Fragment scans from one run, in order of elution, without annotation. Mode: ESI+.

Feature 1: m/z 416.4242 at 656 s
dominant [over 70%] | 416.4268
minor [10 to 30%] | 105.0722 109.0807 171.1339 247.2206 375.1780
trace [up to 10%] | 123.1179 137.1093 167.1245 245.0595 287.3093 370.1971 372.2542 397.4254

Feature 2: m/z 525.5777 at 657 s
dominant [over 70%] | 522.5599 523.5646 525.5825
minor [10 to 30%] | 254.2798 266.2725 269.2979 270.2817 282.3136 284.2900 284.3236 464.5313 506.5571 507.5435
trace [up to 10%] | 464.5026

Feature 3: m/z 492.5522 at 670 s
dominant [over 70%] | 492.5526
major [30 to 70%] | 490.5382
minor [10 to 30%] | 124.0886 125.1368 136.0805 139.1397 240.2676 242.2826 258.2860 268.3041 287.1347 298.3439 324.3744 478.5384

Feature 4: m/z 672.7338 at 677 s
dominant [over 70%] | 672.7330
minor [10 to 30%] | 110.1341 121.0022 124.1050 670.7419
trace [up to 10%] | 131.1175 151.0697 207.0943 280.3006 467.6628 617.6666 626.6414 669.6333 669.7128

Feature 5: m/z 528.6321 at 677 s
dominant [over 70%] | 528.6372
major [30 to 70%] | 525.6609 526.6670
minor [10 to 30%] | 175.0836 196.1321 233.1950 249.2540 260.2090 273.3419 288.2402 398.4385 507.7450 526.6134 526.7647

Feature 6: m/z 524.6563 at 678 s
dominant [over 70%] | 522.6414 524.6564
minor [10 to 30%] | 272.3357
trace [up to 10%] | 116.1251 154.1904 164.0899 270.3232 286.3561 483.4092 505.5919 507.6517 515.9776 522.7664 522.8034

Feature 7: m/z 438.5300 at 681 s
dominant [over 70%] | 438.5284
minor [10 to 30%] | 214.2450 242.2820
trace [up to 10%] | 109.1147 143.1360 185.0055 186.2103 217.0814 243.2924 257.0085 258.3136 284.3307 314.6720 361.7266

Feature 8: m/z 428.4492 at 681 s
dominant [over 70%] | 428.4524
minor [10 to 30%] | 140.0985 147.0461 151.1702 167.9765 172.2023 191.1474 245.2214
trace [up to 10%] | 135.0161 166.1266 175.0364 181.1377 359.2619 426.5080

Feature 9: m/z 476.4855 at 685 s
dominant [over 70%] | 476.4827
minor [10 to 30%] | 166.1012 180.1191 438.4772
trace [up to 10%] | 125.0957 141.0927 150.1199 164.9249 192.1393 193.1242 244.0872 263.1954 282.2817 474.2823

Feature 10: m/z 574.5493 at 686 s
dominant [over 70%] | 574.5526
minor [10 to 30%] | 125.0240 158.9732 165.1704 177.1152 269.8283 311.3161 494.4818 542.5396 572.5964
trace [up to 10%] | 303.3235 420.3066 527.9887 572.6701

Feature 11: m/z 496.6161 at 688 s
dominant [over 70%] | 254.3207 258.3133 268.3369 282.3545
major [30 to 70%] | 240.3010 272.3305 286.3504
minor [10 to 30%] | 70.0948 107.9838 193.2169 200.1361 244.2932 257.2665 282.3169

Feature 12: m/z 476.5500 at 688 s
dominant [over 70%] | 476.5493
minor [10 to 30%] | 149.1215 223.0616
trace [up to 10%] | 124.1076 149.0050 159.1426 164.1212 181.0493 199.1754 266.3334 286.3460 295.1726 392.2468 473.5536

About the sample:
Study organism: Pseudomonas aeruginosa group
Instrument: maXis
Study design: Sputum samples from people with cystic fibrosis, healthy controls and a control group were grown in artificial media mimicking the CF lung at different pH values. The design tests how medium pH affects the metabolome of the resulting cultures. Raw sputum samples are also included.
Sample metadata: setting: pH 7.5; health: cystic fibrosis; material: sputum culture in artificial CF medium
Data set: WinCF pH Experiments
Accession: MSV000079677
